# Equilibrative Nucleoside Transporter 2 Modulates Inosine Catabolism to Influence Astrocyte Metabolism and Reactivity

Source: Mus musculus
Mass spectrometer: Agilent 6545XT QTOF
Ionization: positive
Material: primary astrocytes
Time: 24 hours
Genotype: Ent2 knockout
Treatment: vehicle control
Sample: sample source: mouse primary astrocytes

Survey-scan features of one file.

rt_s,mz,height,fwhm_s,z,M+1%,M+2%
76,148.112,1.8e3,4,-,-,-
76,170.117,1.7e3,4,-,-,-
76,101.071,1.7e3,4,-,-,-
77,138.091,5.3e4,2,1,5,-
77,119.086,2.9e3,2,-,-,-
77,96.068,2.5e3,4,-,-,-
77,239.149,6.9e4,2,1,6,-
77,195.123,6.5e4,2,1,6,-
77,520.333,5.8e4,2,1,13,-
77,476.307,5.5e4,2,1,12,2
77,432.280,5.4e4,2,1,12,-
77,564.359,5.2e4,2,1,16,3
77,388.254,4.3e4,2,1,10,-
77,123.055,4.2e4,2,1,4,-
77,283.175,4.2e4,2,1,7,-
77,608.385,3.8e4,2,1,15,-
77,344.228,2.9e4,3,1,9,-
77,652.411,2.5e4,1,1,18,-
77,187.053,2.2e4,2,-,-,-
77,217.104,2.1e4,2,1,7,-
77,229.010,2.0e4,4,1,6,7
77,83.060,1.7e4,3,1,4,3
77,327.201,1.5e4,2,1,11,-
77,133.086,1.5e4,2,-,-,-
77,696.436,1.4e4,2,1,21,-
77,111.091,1.4e4,2,1,6,-
77,367.132,1.2e4,1,-,-,-
77,286.997,1.0e4,2,1,10,10
77,202.180,1.0e4,2,-,-,-
77,300.201,1.0e4,2,-,-,-
77,261.130,9.1e3,2,-,-,-
77,97.076,8.3e3,2,-,-,-
77,740.462,6.0e3,1,-,-,-
77,371.227,5.6e3,1,-,-,-
77,459.118,5.4e3,1,-,-,-
77,177.112,4.7e3,2,-,-,-
77,305.157,4.6e3,1,-,-,-
77,143.081,3.6e3,2,-,-,-
77,228.116,3.5e3,2,-,-,-
77,304.299,3.3e3,1,-,-,-
77,213.032,3.1e3,2,-,-,-
77,244.264,2.9e3,2,-,-,-
77,784.488,2.8e3,1,-,-,-
77,247.020,2.8e3,2,-,-,-
77,332.331,2.7e3,2,-,-,-
77,297.101,2.7e3,2,-,-,-
77,139.123,2.5e3,3,-,-,-
77,196.169,2.4e3,2,-,-,-
77,415.254,2.3e3,1,-,-,-
77,140.081,2.1e3,1,-,-,-
77,134.083,2.0e3,3,-,-,-
77,289.012,1.9e3,2,-,-,-
77,461.042,1.6e3,4,-,-,-
78,312.978,1.4e6,2,1,12,11
78,344.020,5.2e5,2,1,12,-
78,366.002,1.5e5,2,1,7,-
78,125.071,9.6e4,2,-,-,-
78,346.032,9.1e4,2,1,8,6
78,157.097,3.1e4,2,1,7,-
78,257.971,2.7e4,2,1,7,8
78,89.060,2.6e4,2,1,3,7
78,368.014,2.0e4,2,1,8,8
78,402.072,1.9e4,2,1,13,-
78,315.976,1.1e4,2,-,-,-
78,315.992,1.1e4,2,-,-,-
78,381.974,9.3e3,2,1,9,22
78,151.096,7.8e3,2,-,-,-
78,316.986,7.7e3,2,-,-,-
78,400.342,7.0e3,2,1,20,-
78,108.044,6.9e3,2,1,12,-
78,82.065,5.8e3,2,-,-,-
78,80.050,5.2e3,2,-,-,-
78,312.046,5.1e3,2,-,-,-
78,404.086,5.1e3,2,-,-,-
78,126.071,4.9e3,2,1,10,-
78,461.133,4.1e3,2,1,17,14
78,59.060,3.8e3,2,-,-,-
78,502.292,3.7e3,2,1,32,-
78,99.055,3.5e3,2,-,-,-
78,147.988,2.9e3,2,-,-,-
78,140.071,2.7e3,2,-,-,-
78,110.071,2.5e3,7,-,-,-
78,300.278,2.3e3,2,-,-,-
78,82.029,2.0e3,2,-,-,-
78,115.056,1.8e3,2,-,-,-
78,343.295,1.7e3,2,-,-,-
78,283.950,1.7e3,3,-,-,-
78,226.928,1.6e3,2,-,-,-
78,298.098,3.1e5,2,1,9,2
78,136.062,6.6e4,2,1,4,-
78,173.078,6.8e3,3,-,-,-
78,119.038,5.4e3,2,-,-,-
78,77.017,2.7e3,2,-,-,-
79,117.023,2.7e4,2,-,-,-
79,130.159,6.8e3,3,1,7,-
79,82.053,5.7e3,5,-,-,-
79,259.951,2.1e3,2,-,-,-
79,75.001,1.9e3,2,-,-,-
79,111.055,2.5e4,5,-,-,-
81,253.202,1.9e3,5,-,-,-
82,175.053,4.2e3,4,-,-,-
82,174.076,3.6e3,6,-,-,-
83,226.180,1.3e4,3,-,-,-
83,266.172,5.3e3,3,1,16,-
83,244.190,1.6e3,3,-,-,-
86,386.084,3.1e4,5,1,10,5
86,181.109,8.5e3,6,1,8,-
88,139.097,6.6e3,7,-,-,-
88,167.093,1.6e5,6,1,5,-
88,81.045,8.9e3,7,-,-,-
88,314.992,8.0e3,4,1,12,-
88,346.034,6.0e3,4,1,13,-
88,122.072,2.7e3,7,-,-,-
89,368.016,2.5e3,5,1,17,14
89,283.949,1.7e3,4,-,-,-
89,118.086,2.7e3,37,-,-,-
90,284.994,2.9e3,9,-,-,-
92,132.012,3.2e4,8,1,4,4
92,300.968,1.7e3,8,-,-,-
94,150.055,2.5e3,12,1,14,-
97,82.065,2.2e3,10,-,-,-
97,143.081,1.7e4,9,1,7,-
98,125.071,1.4e4,9,-,-,-
98,126.055,2.5e3,9,-,-,-
99,108.044,2.5e3,8,-,-,-
100,144.927,2.0e3,19,-,-,-
101,109.051,3.5e3,9,-,-,-
101,136.063,7.1e5,9,1,4,-
101,119.035,2.1e4,8,1,5,-
101,92.024,2.3e3,8,-,-,-
103,260.185,3.5e3,11,-,-,-
104,128.953,3.0e3,19,-,-,-
105,106.066,2.2e3,12,-,-,-
107,99.081,3.8e3,13,-,-,-
107,58.065,3.3e3,13,-,-,-
107,116.107,7.4e3,13,-,-,-
107,150.112,1.9e3,9,-,-,-
108,268.104,1.3e4,11,1,11,-
108,152.070,7.2e3,13,-,-,-
109,138.066,1.9e3,17,-,-,-
110,112.051,6.6e3,11,-,-,-
110,226.082,4.1e3,9,1,10,-
110,114.067,3.3e5,10,1,3,-
110,215.223,2.4e4,5,1,8,-
110,146.165,1.7e4,19,1,6,-
110,158.165,1.6e4,18,1,9,-
110,129.139,1.1e4,20,1,7,-
110,89.108,6.6e3,19,-,-,-
110,112.112,3.9e3,20,1,10,-
110,98.096,3.8e3,20,1,10,-
110,141.138,2.9e3,15,1,9,-
111,84.081,1.9e4,21,1,5,-
111,227.223,1.3e4,15,1,12,-
111,203.223,1.1e4,5,1,7,-
111,72.081,4.8e3,27,-,-,-
111,127.123,2.6e3,21,-,-,-
111,115.123,2.2e3,16,-,-,-
111,227.186,2.1e3,32,-,-,-
111,159.028,1.0e4,5,1,4,-
111,121.040,4.6e3,10,-,-,-
111,224.128,3.5e3,37,-,-,-
113,127.073,6.5e3,4,-,-,-
113,137.046,4.8e5,5,1,4,-
113,246.170,5.5e3,5,1,13,-
113,110.035,4.8e3,5,-,-,-
113,94.040,2.0e3,7,-,-,-
113,231.080,1.9e3,3,-,-,-
113,239.015,1.9e3,9,-,-,-
114,201.087,2.0e3,4,-,-,-
114,200.047,3.3e4,2,1,6,22
114,154.042,1.9e4,2,1,5,27
114,119.073,2.2e3,3,-,-,-
124,88.064,3.0e3,14,-,-,-
124,105.090,2.6e3,14,-,-,-
124,52.087,1.6e3,14,-,-,-
125,177.043,5.4e3,14,-,-,-
125,179.040,5.5e3,13,-,-,-
125,287.044,2.0e3,14,-,-,-
125,340.047,2.0e3,15,-,-,-
126,338.050,2.7e3,15,-,-,-
126,283.050,1.8e3,14,-,-,-
126,285.046,3.4e3,14,-,-,-
126,232.043,1.8e3,14,-,-,-
127,150.022,2.1e3,2,-,-,-
128,137.045,2.2e4,11,1,5,-
128,181.999,2.1e3,4,-,-,-
128,233.004,1.9e3,3,-,-,-
128,183.996,1.9e3,5,-,-,-
128,112.051,1.7e3,5,-,-,-
128,149.024,1.6e3,13,-,-,-
129,136.062,1.7e3,13,-,-,-
129,138.091,4.6e3,45,-,-,-
131,160.042,3.9e3,5,1,8,-
131,199.054,3.1e3,5,1,12,-
132,217.064,1.6e5,4,1,5,2
132,186.022,2.6e4,5,1,6,3
132,146.027,1.8e4,5,1,5,4
132,114.037,1.7e4,4,1,4,3
132,185.038,6.1e3,5,-,-,-
132,58.995,3.3e3,6,-,-,-
132,155.081,2.0e3,6,-,-,-
132,105.000,1.8e3,5,-,-,-
132,140.016,1.7e3,5,-,-,-
132,203.049,9.8e4,5,1,5,3
132,100.022,3.0e4,5,1,5,4
132,201.087,2.6e4,5,1,7,-
132,230.132,1.1e4,7,1,10,4
132,225.030,1.0e4,4,1,8,4
132,172.006,1.0e4,5,1,7,4
132,99.055,9.6e3,5,1,6,-
132,126.001,2.1e3,5,-,-,-
132,98.060,2.0e3,6,-,-,-
132,77.038,1.8e3,9,-,-,-
132,56.049,1.8e3,6,-,-,-
132,73.011,1.7e3,4,-,-,-
133,273.175,7.7e4,7,1,9,2
133,223.068,2.6e3,5,-,-,-
133,144.065,2.3e3,5,-,-,-
133,120.081,4.6e4,6,1,6,-
133,232.154,8.1e3,9,1,11,-
133,185.074,6.7e3,7,-,-,-
133,166.086,4.8e3,6,1,12,-
133,103.054,3.8e3,6,-,-,-
133,187.089,1.9e3,8,-,-,-
134,135.030,1.7e3,9,-,-,-
134,107.049,1.6e3,7,-,-,-
135,187.071,4.4e3,7,-,-,-
135,334.052,3.0e4,4,1,10,6
135,356.034,3.5e3,5,1,14,-
136,188.070,1.0e4,7,1,12,-
136,159.091,4.5e3,7,-,-,-
136,132.080,1.9e3,7,-,-,-
137,152.057,1.7e4,10,-,-,-
137,271.085,8.0e3,4,1,10,7
137,200.094,2.8e3,13,-,-,-
137,110.071,2.3e3,6,-,-,-
137,182.055,4.6e3,4,-,-,-
137,357.133,3.5e3,10,-,-,-
140,379.115,3.0e3,10,1,15,-
141,282.052,3.9e3,4,1,11,-
142,260.070,1.6e4,4,1,9,-
142,112.051,1.3e4,8,-,-,-
142,103.086,2.0e3,6,-,-,-
142,262.086,5.4e4,4,1,7,3
142,284.067,5.2e4,4,1,6,2
142,244.075,3.9e4,4,-,-,-
142,214.017,3.0e4,4,1,6,3
142,130.050,2.0e4,4,1,4,-
142,231.043,1.7e4,4,1,6,3
142,245.060,1.6e4,4,-,-,-
142,84.045,1.1e4,4,1,4,-
142,227.048,1.1e4,4,1,8,-
142,116.016,9.1e3,4,-,-,-
142,116.107,5.4e3,33,-,-,-
142,147.077,4.6e3,4,-,-,-
142,300.040,4.3e3,4,1,10,11
142,133.043,4.0e3,4,-,-,-
142,58.065,2.6e3,35,-,-,-
142,185.038,2.3e3,4,-,-,-
142,196.006,2.0e3,4,-,-,-
142,84.974,1.9e3,4,-,-,-
142,170.026,1.7e3,4,-,-,-
143,132.102,5.1e3,17,-,-,-
143,117.065,4.1e3,4,-,-,-
143,83.060,2.5e3,44,-,-,-
144,223.021,1.6e3,4,-,-,-
144,128.016,1.6e3,5,-,-,-
144,220.118,6.9e3,4,1,11,-
144,242.099,3.1e3,4,-,-,-
145,139.097,3.7e3,8,1,10,-
145,500.137,6.2e3,3,1,20,7
145,81.045,2.4e3,7,-,-,-
146,146.165,7.9e3,19,-,-,-
146,128.953,2.1e3,9,-,-,-
147,282.119,2.9e3,6,1,17,-
147,150.077,2.4e3,6,-,-,-
147,189.033,3.8e3,3,-,-,-
148,335.106,2.4e3,3,-,-,-
149,187.071,5.6e3,4,1,11,-
149,112.112,3.8e3,18,-,-,-
149,122.081,3.4e3,9,-,-,-
150,86.096,3.5e4,17,1,5,-
150,84.081,3.0e4,22,-,-,-
150,215.223,2.2e4,14,-,-,-
150,129.139,1.0e4,18,1,8,-
150,157.005,8.7e3,5,1,6,32
150,203.223,5.3e3,16,1,11,-
150,141.138,4.6e3,21,1,11,-
150,260.006,3.6e3,4,-,-,-
150,216.042,6.0e4,4,1,5,21
150,170.037,5.6e4,4,1,6,24
150,199.016,1.6e4,4,1,7,25
150,98.096,6.2e3,28,1,7,-
150,135.068,3.8e3,6,1,10,-
150,115.123,2.4e3,23,-,-,-
150,181.005,2.2e3,10,-,-,-
150,153.010,2.1e3,4,-,-,-
150,134.060,2.0e3,5,-,-,-
151,89.108,7.6e3,22,1,6,-
151,127.123,4.3e3,22,-,-,-
151,77.981,1.8e3,11,-,-,-
151,342.122,6.0e3,3,1,13,-
151,224.128,4.0e3,44,-,-,-
151,92.027,3.2e3,9,-,-,-
151,139.123,2.4e3,44,-,-,-
152,75.001,4.1e4,10,-,-,-
152,158.165,1.7e4,20,1,9,-
152,204.043,4.1e3,3,1,12,-
152,101.017,2.7e3,3,-,-,-
152,159.065,2.1e3,9,-,-,-
152,76.997,1.8e3,10,-,-,-
152,93.012,5.1e5,10,1,1,3
152,75.986,4.1e4,10,1,1,-
152,227.223,2.1e4,36,1,11,-
152,158.118,4.2e3,9,1,14,-
152,86.060,3.4e3,3,-,-,-
152,133.032,2.0e3,9,-,-,-
153,218.139,8.7e4,9,1,7,1
153,198.086,3.1e3,3,1,11,-
153,138.066,2.2e3,4,-,-,-
153,171.076,4.1e3,3,-,-,-
153,300.100,2.5e3,3,-,-,-
153,136.062,1.9e3,3,-,-,-
154,330.060,9.5e4,3,1,7,1
154,336.068,2.7e4,3,1,8,5
154,85.028,8.3e3,9,-,-,-
154,358.049,4.9e3,3,-,-,-
154,203.048,3.7e3,7,-,-,-
154,374.023,3.5e3,3,1,12,-
154,428.071,2.6e3,3,1,16,-
154,221.059,2.5e3,3,-,-,-
154,305.025,1.6e3,3,-,-,-
154,59.060,1.8e3,6,-,-,-
155,139.050,5.6e3,3,-,-,-
155,331.109,2.5e3,2,-,-,-
156,239.106,1.2e5,2,1,5,2
156,261.088,1.1e4,2,-,-,-
156,141.065,6.7e3,3,-,-,-
156,277.062,3.8e3,2,-,-,-
156,568.157,2.4e3,2,-,-,-
156,95.060,2.0e3,3,-,-,-
156,201.087,1.8e3,3,-,-,-
156,75.055,3.1e3,4,-,-,-
156,130.050,2.0e3,3,-,-,-
157,219.043,1.7e3,4,-,-,-
157,144.102,2.0e3,11,-,-,-
157,102.055,1.8e3,10,-,-,-
158,97.076,2.4e3,44,-,-,-
158,178.086,1.7e3,9,-,-,-
159,186.087,6.2e3,3,-,-,-
159,111.091,5.1e3,43,-,-,-
160,99.081,2.7e3,42,-,-,-
160,204.116,1.7e4,3,1,8,5
160,187.090,6.3e3,3,1,9,-
160,156.048,4.3e3,3,-,-,-
160,173.074,4.2e3,3,-,-,-
160,170.129,3.0e3,3,-,-,-
160,89.042,1.8e3,4,-,-,-
160,130.159,1.7e3,40,-,-,-
161,118.087,9.8e5,10,1,4,-
161,125.107,1.7e3,45,-,-,-
161,260.069,5.2e3,4,-,-,-
161,104.071,1.7e3,25,-,-,-
162,200.095,3.7e3,13,-,-,-
163,273.174,1.7e4,3,1,12,-
164,90.091,5.3e3,5,-,-,-
165,136.075,4.9e3,7,-,-,-
165,773.075,3.0e3,5,1,14,22
165,182.081,2.4e3,7,-,-,-
165,251.036,3.8e3,6,-,-,-
165,523.046,2.8e3,7,1,16,21
165,103.086,1.7e3,7,-,-,-
166,74.096,7.8e3,2,-,-,-
166,165.054,3.2e3,7,1,19,-
166,129.102,2.4e3,6,-,-,-
167,130.050,5.3e3,5,1,7,-
167,92.027,3.9e3,2,-,-,-
167,211.069,2.6e3,4,-,-,-
167,84.045,2.4e3,5,-,-,-
167,138.055,3.3e3,5,-,-,-
167,266.233,2.0e3,5,1,16,-
168,72.081,9.5e3,8,-,-,-
168,99.092,2.3e3,2,-,-,-
169,262.165,1.5e4,7,-,-,-
169,276.138,2.6e3,5,1,17,-
169,215.223,1.8e4,7,1,8,-
169,229.155,4.7e3,5,1,14,-
169,112.112,2.7e3,7,-,-,-
170,129.139,8.0e3,6,1,8,-
170,146.165,7.4e3,6,1,8,-
170,170.129,5.2e3,2,-,-,-
170,203.223,3.6e3,6,-,-,-
170,241.154,2.8e3,3,1,16,-
170,204.123,7.0e4,2,1,6,-
170,85.028,9.3e3,2,-,-,-
170,59.060,2.3e3,2,-,-,-
172,88.076,4.6e3,5,-,-,-
172,104.108,7.5e6,5,1,5,-
172,60.081,7.1e3,5,-,-,-
173,147.118,3.1e3,7,-,-,-
